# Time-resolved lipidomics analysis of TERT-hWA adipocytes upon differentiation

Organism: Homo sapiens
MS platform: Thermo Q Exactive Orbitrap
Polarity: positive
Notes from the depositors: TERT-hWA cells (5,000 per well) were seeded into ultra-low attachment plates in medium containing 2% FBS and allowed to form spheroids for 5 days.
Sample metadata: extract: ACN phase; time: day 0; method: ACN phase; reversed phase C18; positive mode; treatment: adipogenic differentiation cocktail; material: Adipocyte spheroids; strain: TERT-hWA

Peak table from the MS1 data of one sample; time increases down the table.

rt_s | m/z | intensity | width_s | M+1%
1738 | 301.164 | 6.0e4 | 108 | -
1738 | 601.472 | 5.8e4 | 185 | -
1738 | 328.249 | 5.8e4 | 58 | -
1738 | 688.522 | 5.5e4 | 42 | -
1738 | 280.176 | 5.5e4 | 45 | -
1741 | 325.163 | 1.4e5 | 757 | -
1741 | 253.216 | 9.8e4 | 648 | -
1741 | 252.051 | 7.2e4 | 156 | -
1743 | 295.116 | 1.3e5 | 518 | -
1743 | 554.177 | 1.2e5 | 1063 | -
1746 | 479.394 | 1.2e5 | 502 | -
1749 | 286.202 | 7.3e4 | 1068 | -
1749 | 766.582 | 5.3e4 | 40 | -
1751 | 300.202 | 1.5e5 | 1146 | -
1751 | 336.238 | 5.1e4 | 40 | -
1754 | 441.211 | 6.7e4 | 346 | -
1754 | 362.228 | 6.7e4 | 29 | -
1754 | 367.210 | 6.1e4 | 113 | -
1754 | 418.244 | 5.9e4 | 24 | -
1754 | 330.191 | 5.9e4 | 100 | -
1757 | 268.199 | 7.8e4 | 232 | -
1757 | 321.241 | 7.7e4 | 725 | -
1757 | 276.145 | 7.2e4 | 264 | -
1757 | 364.175 | 6.2e4 | 18 | -
1757 | 429.844 | 5.0e4 | 50 | -
1759 | 285.243 | 8.4e4 | 772 | -
1759 | 291.157 | 6.4e4 | 21 | -
1759 | 588.553 | 4.7e4 | 24 | -
1762 | 524.835 | 6.4e4 | 177 | -
1762 | 638.657 | 5.8e4 | 34 | -
1762 | 353.230 | 5.7e4 | 34 | -
1762 | 284.222 | 5.1e4 | 37 | -
1764 | 264.910 | 8.7e4 | 290 | -
1767 | 286.165 | 6.6e4 | 92 | -
1770 | 400.297 | 7.6e4 | 528 | -
1770 | 357.919 | 7.3e4 | 351 | -
1770 | 316.212 | 7.0e4 | 380 | -
1770 | 538.146 | 6.7e4 | 317 | -
1770 | 253.121 | 6.3e4 | 18 | -
1770 | 332.840 | 6.2e4 | 74 | -
